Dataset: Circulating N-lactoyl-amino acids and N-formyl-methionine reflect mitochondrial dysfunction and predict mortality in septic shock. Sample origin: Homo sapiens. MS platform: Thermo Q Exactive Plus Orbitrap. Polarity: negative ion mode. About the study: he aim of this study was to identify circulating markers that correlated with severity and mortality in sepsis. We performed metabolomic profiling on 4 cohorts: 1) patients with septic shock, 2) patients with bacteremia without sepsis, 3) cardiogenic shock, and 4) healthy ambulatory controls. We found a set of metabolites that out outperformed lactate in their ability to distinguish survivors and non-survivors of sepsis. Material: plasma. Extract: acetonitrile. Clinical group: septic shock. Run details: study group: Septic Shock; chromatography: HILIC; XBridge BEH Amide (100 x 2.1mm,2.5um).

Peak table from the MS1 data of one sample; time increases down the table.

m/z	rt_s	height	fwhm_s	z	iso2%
152.035	253	1.2e5	5	-	-
121.944	253	9.4e4	6	-	-
118.918	253	8.4e4	23	-	-
208.062	253	7.6e4	6	-	-
256.094	253	5.7e4	7	-	-
202.072	253	5.1e4	9	-	-
287.150	254	3.0e5	6	-	-
221.006	254	2.8e5	9	-	-
119.947	254	1.9e5	27	-	-
383.192	254	1.6e5	6	-	-
293.014	254	1.4e5	5	-	-
233.103	254	1.4e5	7	-	-
323.114	254	1.3e5	6	-	-
100.946	254	1.2e5	11	-	-
297.134	254	1.2e5	5	-	-
208.845	254	1.1e5	8	-	-
242.101	254	9.2e4	5	-	-
110.899	254	8.1e4	8	-	-
154.881	254	8.0e4	9	-	-
115.015	254	7.5e4	9	-	-
212.840	254	7.4e4	6	-	-
129.019	255	6.7e5	7	-	-
287.058	255	5.5e5	5	-	-
159.077	255	4.4e5	5	-	-
99.009	255	4.1e5	5	-	-
158.082	255	3.4e5	7	-	-
173.057	255	3.2e5	5	-	-
174.017	255	3.1e5	5	-	-
223.098	255	2.6e5	7	-	-
251.129	255	2.4e5	7	-	-
215.073	255	2.3e5	8	-	-
290.068	255	2.1e5	5	-	-
186.077	255	2.0e5	6	-	-
313.075	255	1.9e5	5	-	-
270.798	255	1.7e5	7	-	-
229.048	255	1.6e5	7	-	-
146.046	255	1.6e5	5	-	-
253.072	255	1.5e5	21	-	-
419.229	255	1.3e5	6	-	-
286.062	255	1.1e5	5	-	-
254.104	255	1.1e5	5	-	-
161.082	255	8.2e4	5	-	-
84.009	255	8.0e4	17	-	-
132.868	255	7.8e4	8	-	-
553.229	255	7.7e4	5	-	-
173.082	255	7.2e4	15	-	-
214.077	255	5.9e4	6	-	-
149.097	255	5.0e4	11	-	-
193.815	255	4.8e4	5	-	-
132.020	255	4.7e4	49	-	-
317.039	256	7.2e5	7	1	27
119.035	256	6.6e5	47	-	-
212.090	256	4.1e5	7	-	-
182.049	256	2.0e5	6	-	-
266.804	256	1.3e5	11	-	-
188.093	256	1.2e5	5	-	-
320.198	256	9.4e4	8	-	-
129.092	256	9.1e4	51	-	-
219.087	256	7.3e4	7	-	-
138.020	256	5.3e4	22	-	-
284.268	256	4.2e4	8	-	-
431.017	257	7.8e5	6	1	60
541.266	257	6.5e5	7	1	-
304.123	257	5.4e5	6	1	-
91.051	257	3.2e5	6	-	-
147.066	257	2.7e5	19	-	-
115.051	257	2.1e5	8	-	-
125.036	257	1.9e5	8	-	-
279.068	257	1.0e5	8	-	-
273.135	257	8.7e4	5	-	-
145.014	257	8.0e4	9	-	-
188.010	257	7.2e4	5	-	-
270.052	257	7.2e4	6	-	-
90.031	257	7.0e4	7	-	-
106.041	257	6.2e4	49	-	-
110.036	257	5.3e4	48	-	-
140.035	257	4.4e4	37	-	-
301.021	259	4.4e5	8	1	37
97.041	259	4.2e5	96	-	-
306.058	259	2.4e5	8	-	-
253.108	259	2.2e5	6	-	-
350.088	259	2.2e5	6	-	-
175.098	259	1.7e5	7	-	-
271.155	259	1.5e5	6	-	-
103.015	259	1.3e5	5	-	-
279.039	259	1.2e5	7	-	-
356.099	259	1.1e5	5	-	-
126.017	259	9.9e4	23	-	-
203.093	259	8.6e4	17	-	-
358.980	259	7.9e4	6	-	-
279.233	259	5.4e4	30	-	-
217.977	259	5.1e4	10	-	-
119.045	259	5.0e4	14	-	-
325.065	259	5.0e4	6	-	-
357.046	259	4.7e4	12	-	-
269.036	259	4.7e4	11	-	-
156.001	259	3.5e4	30	-	-
153.031	260	8.8e5	7	-	-
574.092	260	6.7e5	7	1	9
379.034	260	4.6e5	5	-	-
580.112	260	2.8e5	7	-	-
487.132	260	2.7e5	5	1	-
200.104	260	2.7e5	8	-	-
327.024	260	2.3e5	7	-	-
326.074	260	1.5e5	5	-	-
244.060	260	1.0e5	6	-	-
401.016	260	9.2e4	6	-	-
265.044	260	9.0e4	7	-	-
294.113	260	9.0e4	7	-	-
201.088	260	7.9e4	5	-	-
368.050	260	7.5e4	6	-	-
632.051	260	7.1e4	10	-	-
329.021	260	6.9e4	7	-	-
460.157	260	6.5e4	6	-	-
220.976	260	6.2e4	5	-	-
122.033	260	5.5e4	45	-	-
249.113	260	4.2e4	14	-	-
199.805	261	8.8e5	6	-	-
350.039	261	5.3e5	7	-	-
160.842	261	4.6e5	5	-	-
162.839	261	4.2e5	5	-	-
212.002	261	3.2e5	7	-	-
124.023	261	2.3e5	7	-	-
201.802	261	2.0e5	7	-	-
255.822	261	1.3e5	7	-	-
527.213	261	1.2e5	8	1	-
109.041	261	1.0e5	50	-	-
417.099	261	9.6e4	12	-	-
384.080	261	8.8e4	5	-	-
201.113	261	5.5e4	11	-	-
98.007	261	4.7e4	5	-	-
254.080	262	9.6e5	6	1	35
140.010	262	3.9e5	8	-	-
139.026	262	2.2e5	10	-	-
168.012	262	2.0e5	6	-	-
427.085	262	1.9e5	6	-	-
394.028	262	1.7e5	6	-	-
412.039	262	1.4e5	7	-	-
410.060	262	1.4e5	6	-	-
184.013	262	1.3e5	10	-	-
430.005	262	1.3e5	8	-	-
135.081	262	1.1e5	6	-	-
322.077	262	1.0e5	5	-	-
239.025	262	4.5e4	6	-	-
428.112	263	2.7e5	6	1	28
613.360	263	2.2e5	6	1	-
220.063	263	2.1e5	6	-	-
96.021	263	1.3e5	10	-	-
168.041	263	1.3e5	6	-	-
97.005	263	1.3e5	10	-	-
281.099	263	1.2e5	5	-	-
242.972	263	8.5e4	8	-	-
219.066	263	7.4e4	15	-	-
389.021	263	7.3e4	6	-	-
231.099	263	7.1e4	7	-	-
199.170	263	5.4e4	49	-	-
435.198	263	4.9e4	5	-	-
416.011	263	4.1e4	6	-	-
119.030	263	4.0e4	6	-	-
252.065	265	8.9e5	11	-	-
217.053	265	5.4e5	8	1	-
165.005	265	4.7e5	10	-	-
240.975	265	2.9e5	10	-	-
254.062	265	2.8e5	11	-	-
247.063	265	2.5e5	6	-	-
307.090	265	1.7e5	6	-	-
269.140	265	1.3e5	7	-	-
303.072	265	1.3e5	5	-	-
300.040	265	1.0e5	7	-	-
279.083	265	1.0e5	7	-	-
298.933	265	9.2e4	11	-	-
207.087	265	8.5e4	5	-	-
302.053	265	7.5e4	6	-	-
246.067	265	6.2e4	5	-	-
300.930	265	6.1e4	8	-	-
223.009	265	6.0e4	6	-	-
127.040	265	5.9e4	18	-	-
300.049	265	4.6e4	8	-	-
231.069	265	4.6e4	6	-	-
187.098	265	3.6e4	6	-	-
414.096	266	5.8e5	8	1	28
155.108	266	2.3e5	6	-	-
261.029	266	1.7e5	6	-	-
176.994	266	1.6e5	8	-	-
225.113	266	1.4e5	16	-	-
138.023	266	1.2e5	6	-	-
289.070	266	8.7e4	6	-	-
145.034	266	8.5e4	8	-	-
415.198	266	8.2e4	7	-	-
472.055	266	5.7e4	7	-	-
178.991	266	5.4e4	7	-	-
209.045	266	5.3e4	8	-	-
195.064	267	4.3e5	5	-	-
288.091	267	3.2e5	5	-	-
233.026	267	2.7e5	5	-	-
208.935	267	2.6e5	11	-	-
212.091	267	2.4e5	7	-	-
259.130	267	2.4e5	5	-	-
174.077	267	2.2e5	6	-	-
267.124	267	2.0e5	6	-	-
